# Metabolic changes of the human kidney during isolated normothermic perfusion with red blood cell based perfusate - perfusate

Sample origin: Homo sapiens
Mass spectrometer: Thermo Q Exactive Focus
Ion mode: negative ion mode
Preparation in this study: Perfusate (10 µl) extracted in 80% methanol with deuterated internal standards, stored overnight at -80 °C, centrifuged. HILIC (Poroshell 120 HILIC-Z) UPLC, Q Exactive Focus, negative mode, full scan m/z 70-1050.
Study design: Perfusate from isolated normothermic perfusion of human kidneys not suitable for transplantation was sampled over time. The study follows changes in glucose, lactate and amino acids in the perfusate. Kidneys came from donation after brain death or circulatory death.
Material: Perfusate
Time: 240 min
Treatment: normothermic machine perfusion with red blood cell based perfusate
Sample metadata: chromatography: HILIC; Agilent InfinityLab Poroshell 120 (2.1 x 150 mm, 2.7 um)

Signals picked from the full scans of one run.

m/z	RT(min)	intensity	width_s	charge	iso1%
85.999	12.16	3.6e4	18	-	-
415.984	12.16	3.3e4	3	-	-
778.757	12.17	9.7e4	10	-	-
273.937	12.17	8.8e4	18	-	-
621.930	12.17	6.6e4	10	-	-
122.033	12.17	4.6e4	13	-	-
274.932	12.17	1.8e5	15	-	-
157.087	12.17	7.6e4	7	-	-
171.139	12.17	6.3e4	1	-	-
310.898	12.18	6.2e4	10	-	-
159.894	12.18	4.3e4	3	-	-
96.977	12.18	3.9e4	12	-	-
241.012	12.19	1.9e5	14	-	-
103.004	12.19	9.6e4	26	-	-
350.744	12.19	5.8e4	5	-	-
125.900	12.19	5.2e4	2	-	-
445.794	12.19	4.2e4	3	-	-
816.712	12.19	4.0e4	10	-	-
394.872	12.19	3.3e4	3	-	-
158.956	12.19	3.2e4	2	-	-
570.800	12.19	2.8e4	3	-	-
240.020	12.19	1.3e5	13	-	-
76.979	12.19	9.2e4	5	-	-
174.012	12.19	7.1e4	12	-	-
446.073	12.19	6.6e4	9	-	-
501.995	12.19	5.5e4	12	-	-
79.957	12.19	5.1e4	1	-	-
252.944	12.19	5.1e4	12	-	-
351.101	12.19	5.0e4	2	-	-
430.299	12.19	4.6e4	12	-	-
154.966	12.19	4.4e4	9	-	-
119.070	12.19	4.4e4	2	-	-
555.154	12.19	3.2e4	3	-	-
172.959	12.20	5.4e4	4	-	-
205.160	12.20	4.9e4	3	-	-
160.968	12.20	4.9e4	4	-	-
112.937	12.20	2.9e4	6	-	-
276.972	12.20	1.4e5	13	-	-
156.893	12.20	9.7e4	10	-	-
164.011	12.20	5.3e4	4	-	-
272.879	12.20	4.5e4	9	-	-
253.217	12.20	4.4e4	6	-	-
444.796	12.20	3.9e4	12	-	-
96.960	12.20	3.2e4	9	-	-
139.975	12.21	1.2e5	12	-	-
182.094	12.21	9.5e4	6	-	-
228.004	12.21	4.9e4	6	-	-
482.033	12.21	3.1e4	3	-	-
149.109	12.21	2.9e4	9	-	-
194.946	12.21	7.0e4	12	-	-
79.957	12.21	5.2e4	3	-	-
274.938	12.21	4.8e4	12	-	-
157.035	12.21	3.6e4	6	-	-
168.050	12.22	9.1e4	6	-	-
342.316	12.22	7.3e4	6	-	-
196.895	12.22	5.0e4	5	-	-
160.968	12.22	4.8e4	4	-	-
75.009	12.22	3.1e4	6	-	-
312.887	12.22	2.6e5	12	-	-
258.918	12.22	7.4e4	15	-	-
481.987	12.22	6.1e4	16	-	-
501.001	12.22	5.2e4	17	-	-
486.854	12.22	3.1e4	8	-	-
290.934	12.22	3.0e4	5	-	-
95.986	12.23	3.9e4	6	-	-
464.788	12.23	2.0e5	10	-	-
214.917	12.23	1.7e5	16	-	-
389.881	12.23	1.4e5	15	-	-
408.866	12.23	1.1e5	7	-	-
671.799	12.23	5.7e4	1	-	-
156.012	12.23	5.4e4	11	-	-
315.254	12.23	4.5e4	13	-	-
309.900	12.23	4.5e4	8	-	-
245.015	12.23	4.4e4	4	-	-
410.845	12.23	4.2e4	11	-	-
294.903	12.23	3.3e4	7	-	-
114.980	12.24	2.4e5	15	-	-
348.845	12.24	6.9e4	10	-	-
119.976	12.24	6.4e4	3	-	-
466.787	12.24	6.3e4	9	-	-
296.873	12.24	4.3e4	11	-	-
221.104	12.24	4.2e4	9	-	-
545.862	12.24	3.3e4	4	-	-
290.890	12.25	2.0e5	15	-	-
428.831	12.25	1.4e5	9	-	-
312.869	12.25	9.0e4	10	-	-
640.751	12.25	8.5e4	8	-	-
205.160	12.25	6.4e4	14	-	-
351.094	12.25	4.6e4	5	-	-
248.973	12.25	3.4e4	2	-	-
537.953	12.25	3.3e4	4	-	-
151.041	12.25	3.2e4	3	-	-
148.096	12.25	3.0e4	3	-	-
199.957	12.25	5.4e4	3	-	-
134.865	12.25	5.3e4	11	-	-
79.957	12.25	4.3e4	5	-	-
370.866	12.25	4.0e4	2	-	-
134.894	12.25	3.2e4	5	-	-
83.033	12.26	3.1e4	17	-	-
446.027	12.26	3.3e4	7	-	-
384.056	12.27	1.8e5	12	-	-
346.856	12.27	8.9e4	10	-	-
212.957	12.27	8.6e4	10	-	-
349.099	12.27	6.5e4	5	-	-
160.969	12.27	5.0e4	4	-	-
344.819	12.27	4.1e4	10	-	-
169.086	12.27	3.6e4	2	-	-
597.974	12.27	3.4e4	9	-	-
250.868	12.27	1.1e5	10	-	-
94.990	12.27	9.7e4	14	-	-
245.015	12.27	3.9e4	3	-	-
192.957	12.28	2.5e5	14	-	-
160.949	12.28	1.2e5	13	-	-
116.959	12.28	7.3e4	11	-	-
386.035	12.28	5.4e4	11	-	-
118.051	12.28	3.3e4	5	-	-
639.006	12.28	3.2e4	3	-	-
399.837	12.28	3.3e4	5	-	-
114.056	12.28	2.9e4	8	-	-
174.908	12.29	1.1e5	10	-	-
184.995	12.29	5.0e4	4	-	-
467.047	12.29	9.3e4	9	-	-
196.895	12.29	4.9e4	3	-	-
119.070	12.29	4.4e4	2	-	-
79.957	12.29	4.3e4	5	-	-
394.872	12.29	3.7e4	6	-	-
350.746	12.30	3.8e4	3	-	-
143.035	12.30	3.7e4	6	-	-
157.035	12.30	3.0e4	3	-	-
662.732	12.30	3.0e4	4	-	-
624.777	12.31	7.3e4	5	-	-
762.783	12.31	3.9e4	6	-	-
224.096	12.31	5.5e4	14	-	-
125.900	12.31	4.9e4	5	-	-
172.089	12.31	4.5e4	6	-	-
343.322	12.31	4.4e4	3	-	-
290.861	12.32	4.0e4	3	-	-
586.822	12.32	2.5e5	4	-	-
332.871	12.32	1.4e5	5	-	-
149.072	12.32	9.4e4	7	-	-
168.050	12.32	7.6e4	5	-	-
236.919	12.32	5.7e4	5	-	-
264.961	12.32	4.5e4	12	-	-
93.981	12.32	4.2e4	2	-	-
605.956	12.32	3.9e4	5	-	-
334.850	12.32	3.2e4	4	-	-
351.095	12.32	2.9e4	1	-	-
450.813	12.32	2.9e4	5	-	-
373.906	12.33	1.3e5	9	-	-
252.905	12.33	9.7e4	7	-	-
344.319	12.33	8.0e4	11	-	-
220.887	12.33	4.6e4	5	-	-
122.025	12.33	3.9e4	11	-	-
209.030	12.33	3.5e4	2	-	-
76.979	12.33	7.1e4	9	-	-
646.759	12.33	5.1e4	4	-	-
436.963	12.33	3.2e4	2	-	-
234.894	12.34	2.3e5	6	-	-
149.009	12.34	9.6e4	2	-	-
171.139	12.34	8.8e4	11	-	-
659.987	12.34	5.9e4	7	-	-
167.997	12.34	4.3e4	3	-	-
315.041	12.34	2.1e5	2	-	-
392.892	12.34	1.9e5	6	-	-
157.050	12.34	1.2e5	8	-	-
240.973	12.34	1.1e5	6	-	-
190.035	12.34	8.8e4	3	-	-
180.952	12.34	7.4e4	6	-	-
668.740	12.34	6.6e4	3	-	-
189.077	12.34	6.5e4	4	-	-
135.045	12.34	3.8e4	3	-	-
248.973	12.34	3.3e4	5	-	-
161.045	12.35	2.6e5	4	-	-
570.848	12.35	2.5e5	8	-	-
133.014	12.35	2.3e5	4	-	-
163.024	12.35	1.7e5	3	-	-
205.035	12.35	1.7e5	3	-	-
608.804	12.35	1.5e5	4	-	-
466.014	12.35	1.3e5	6	-	-
186.077	12.35	1.0e5	13	-	-
530.817	12.35	1.0e5	3	-	-
370.061	12.35	9.5e4	11	-	-
158.046	12.35	8.8e4	7	-	-
247.990	12.35	7.5e4	2	-	-
414.874	12.35	7.4e4	5	-	-
143.071	12.35	6.7e4	8	-	-
205.071	12.35	5.7e4	4	-	-
274.960	12.35	5.4e4	4	-	-
746.809	12.35	4.7e4	3	-	-
526.080	12.35	4.6e4	3	-	-
411.862	12.35	4.5e4	4	-	-
603.982	12.35	3.9e4	3	-	-
293.926	12.35	3.9e4	5	-	-
195.051	12.36	1.9e5	4	-	-
162.041	12.36	1.6e5	2	-	-
318.876	12.36	1.3e5	7	-	-
330.882	12.36	1.2e5	5	-	-
296.895	12.36	1.2e5	5	-	-
630.785	12.36	1.1e5	7	-	-
229.119	12.36	1.0e5	3	-	-
343.820	12.36	7.8e4	3	-	-
82.003	12.36	6.7e4	4	-	-
134.973	12.36	6.4e4	10	-	-
132.030	12.36	6.3e4	2	-	-
272.063	12.36	6.0e4	24	-	-
582.001	12.36	4.7e4	6	-	-
113.024	12.36	4.5e4	4	-	-
151.040	12.36	3.2e4	5	-	-
263.959	12.36	2.9e4	2	-	-
184.994	12.36	5.0e4	1	-	-
144.000	12.36	4.8e4	3	-	-
145.050	12.36	4.2e4	14	-	-
131.035	12.36	3.3e4	1	-	-
280.900	12.37	7.1e4	8	-	-
98.967	12.37	5.4e4	13	-	-
111.020	12.37	4.2e4	23	-	-
86.975	12.37	4.0e4	8	-	-
293.176	12.37	3.4e4	4	-	-
128.035	12.37	1.6e5	43	-	-
412.857	12.37	7.8e4	6	-	-
434.839	12.37	6.0e4	5	-	-
340.858	12.37	5.4e4	3	-	-
162.939	12.37	4.2e4	1	-	-
296.913	12.38	2.6e5	8	-	-
220.944	12.38	2.5e5	7	-	-
374.907	12.38	1.4e5	11	-	-
356.890	12.38	1.3e5	7	-	-
336.971	12.38	1.1e5	7	-	-
204.913	12.38	8.0e4	7	-	-
140.979	12.38	7.1e4	5	-	-
454.822	12.38	6.2e4	6	-	-
198.981	12.38	6.0e4	4	-	-
376.963	12.38	5.0e4	5	-	-
274.887	12.38	2.1e5	6	-	-
260.998	12.38	1.2e5	9	-	-
141.052	12.38	8.9e4	3	-	-
466.059	12.38	8.5e4	8	-	-
199.170	12.38	8.5e4	23	-	-
286.916	12.38	8.2e4	6	-	-
314.890	12.38	6.7e4	6	-	-
618.827	12.38	6.0e4	6	-	-
378.898	12.39	1.5e5	6	-	-
652.767	12.39	1.2e5	6	-	-
240.992	12.39	1.0e5	9	-	-
700.829	12.39	3.3e4	2	-	-
98.980	12.39	2.9e4	2	-	-
258.964	12.39	1.7e5	19	-	-
496.878	12.39	4.9e4	4	-	-
118.999	12.39	4.8e4	9	-	-
239.997	12.40	8.6e4	11	-	-
287.397	12.40	7.5e4	11	-	-
536.825	12.40	7.2e4	8	-	-
280.984	12.40	6.6e4	5	-	-
306.981	12.40	4.0e4	2	-	-
592.830	12.40	2.5e5	8	-	-
566.027	12.40	1.8e5	30	-	-
302.947	12.40	1.5e5	9	-	-
512.854	12.40	1.4e5	15	-	-
424.854	12.40	1.2e5	5	-	-
400.880	12.40	8.5e4	5	-	-
378.916	12.40	6.4e4	3	-	-
219.175	12.40	5.9e4	11	-	-
254.897	12.40	5.7e4	7	-	-
346.938	12.40	4.4e4	2	-	-
614.812	12.41	2.6e5	8	-	-
480.904	12.41	2.1e5	7	-	-
596.845	12.41	1.3e5	4	-	-
162.978	12.41	6.8e4	6	-	-
155.066	12.41	6.8e4	4	-	-
681.968	12.41	4.9e4	6	-	-
254.371	12.41	4.9e4	12	-	-
229.002	12.41	4.0e4	4	-	-
636.793	12.41	2.7e5	20	-	-
427.857	12.41	1.9e5	3	-	-
540.925	12.41	1.4e5	7	-	-
264.953	12.41	5.4e4	6	-	-
439.107	12.41	4.5e4	3	-	-
306.902	12.42	2.1e5	8	-	-
178.928	12.42	1.4e5	15	-	-
377.922	12.42	6.6e4	6	-	-
116.035	12.42	5.0e4	8	-	-
205.974	12.42	4.5e4	2	-	-
414.088	12.42	3.6e4	4	-	-
562.906	12.43	1.5e5	9	-	-
508.964	12.43	1.1e5	3	-	-
322.995	12.43	1.0e5	5	-	-
311.086	12.43	6.7e4	7	-	-
502.885	12.43	6.1e4	6	-	-
237.036	12.43	4.0e4	2	-	-
99.033	12.43	3.2e4	2	-	-
418.871	12.43	8.8e4	3	-	-
384.950	12.43	7.8e4	13	-	-
390.063	12.43	5.9e4	7	-	-
418.893	12.43	3.9e4	3	-	-
506.007	12.44	1.7e5	7	-	-
165.040	12.44	1.0e5	9	-	-
298.906	12.44	6.6e4	7	-	-
279.990	12.44	6.4e4	8	-	-
139.805	12.44	4.7e4	4	-	-
192.911	12.44	5.7e4	2	-	-
404.003	12.44	5.5e4	6	-	-
82.003	12.45	1.8e5	5	-	-
485.003	12.45	1.3e5	12	-	-
542.833	12.45	9.3e4	23	-	-
452.080	12.45	6.7e4	10	-	-
278.817	12.45	5.4e4	8	-	-
245.015	12.45	4.8e4	7	-	-
155.066	12.45	7.8e4	3	-	-
222.930	12.45	6.8e4	4	-	-
311.168	12.45	3.3e4	6	-	-
393.918	12.46	7.0e4	5	-	-
279.066	12.46	5.3e4	5	-	-
346.928	12.46	1.9e5	20	-	-
426.961	12.46	1.6e5	10	-	-
442.992	12.46	1.5e5	11	-	-
197.012	12.46	1.1e5	13	-	-
420.882	12.46	9.6e4	7	-	-
223.109	12.46	7.4e4	6	-	-
76.979	12.46	7.3e4	20	-	-
315.254	12.46	5.1e4	6	-	-
260.976	12.47	1.4e5	12	-	-
417.869	12.47	1.0e5	11	-	-
302.928	12.47	9.5e4	16	-	-
232.915	12.47	6.1e4	10	-	-
147.066	12.47	1.1e5	33	-	-
386.885	12.47	9.2e4	6	-	-
169.012	12.47	7.6e4	6	-	-
227.102	12.47	6.7e4	3	-	-
82.003	12.48	1.7e5	3	-	-
196.865	12.48	9.9e4	4	-	-
222.930	12.48	8.1e4	4	-	-
137.036	12.48	7.8e4	11	-	-
526.904	12.48	6.8e4	4	-	-
265.017	12.49	1.4e5	17	-	-
460.830	12.49	1.1e5	21	-	-
104.035	12.49	5.5e4	14	-	-
101.024	12.50	1.4e5	11	-	-
440.898	12.50	1.4e5	7	-	-
282.957	12.50	1.4e5	9	-	-
171.139	12.50	1.3e5	639	-	-
644.908	12.50	8.1e4	10	-	-
280.968	12.50	7.6e4	7	-	-
272.958	12.50	5.5e4	4	-	-
242.944	12.50	2.1e5	37	-	-
451.889	12.50	1.8e5	5	-	-
492.891	12.50	1.6e5	8	-	-
223.110	12.50	9.9e4	4	-	-
127.996	12.50	8.1e4	25	-	-
408.937	12.50	4.4e4	3	-	-
369.980	12.51	8.8e4	3	-	-
228.004	12.51	6.1e4	6	-	-
111.947	12.51	4.4e4	3	-	-
384.930	12.52	1.1e5	12	-	-
115.076	12.52	7.4e4	18	-	-
444.952	12.52	1.1e5	13	-	-
503.882	12.52	1.0e5	5	-	-
410.887	12.52	9.5e4	6	-	-
157.005	12.52	8.4e4	10	-	-
499.873	12.52	6.6e4	9	-	-
99.033	12.52	4.5e4	2	-	-
662.874	12.53	2.2e5	15	-	-
362.948	12.53	2.2e5	16	-	-
547.936	12.53	1.2e5	16	-	-
144.000	12.53	1.1e5	23	-	-
101.010	12.53	1.0e5	16	-	-
157.087	12.53	1.0e5	30	-	-
96.977	12.53	9.9e4	10	-	-
658.775	12.53	9.1e4	6	-	-
82.003	12.53	1.9e5	2	-	-
103.040	12.53	1.7e5	16	-	-
163.087	12.53	1.3e5	26	-	-
366.946	12.53	9.9e4	8	-	-
412.991	12.53	9.2e4	12	-	-
354.892	12.53	6.1e4	13	-	-
140.137	12.53	6.0e4	2	-	-
349.098	12.53	5.5e4	6	-	-
113.993	12.53	5.2e4	2	-	-
111.020	12.53	3.6e4	3	-	-
154.947	12.54	2.5e5	13	-	-
373.010	12.54	2.0e5	12	-	-
606.953	12.54	2.0e5	9	-	-
493.993	12.54	1.2e5	7	-	-
591.024	12.54	1.1e5	11	-	-
84.009	12.54	1.0e5	10	-	-
196.864	12.54	9.7e4	7	-	-
658.974	12.54	8.9e4	13	-	-
332.910	12.54	4.8e4	3	-	-
362.924	12.54	2.5e5	24	-	-
143.023	12.54	2.2e5	25	-	-
144.024	12.54	1.9e5	24	-	-
114.934	12.54	1.9e5	15	-	-
633.034	12.54	1.9e5	11	-	-
331.000	12.54	1.8e5	13	-	-
128.005	12.54	1.7e5	22	-	-
124.001	12.54	1.6e5	25	-	-
383.930	12.54	1.5e5	12	-	-
477.971	12.54	1.2e5	4	-	-
533.090	12.54	1.2e5	6	-	-
766.856	12.54	1.1e5	12	-	-
159.078	12.54	1.1e5	33	-	-
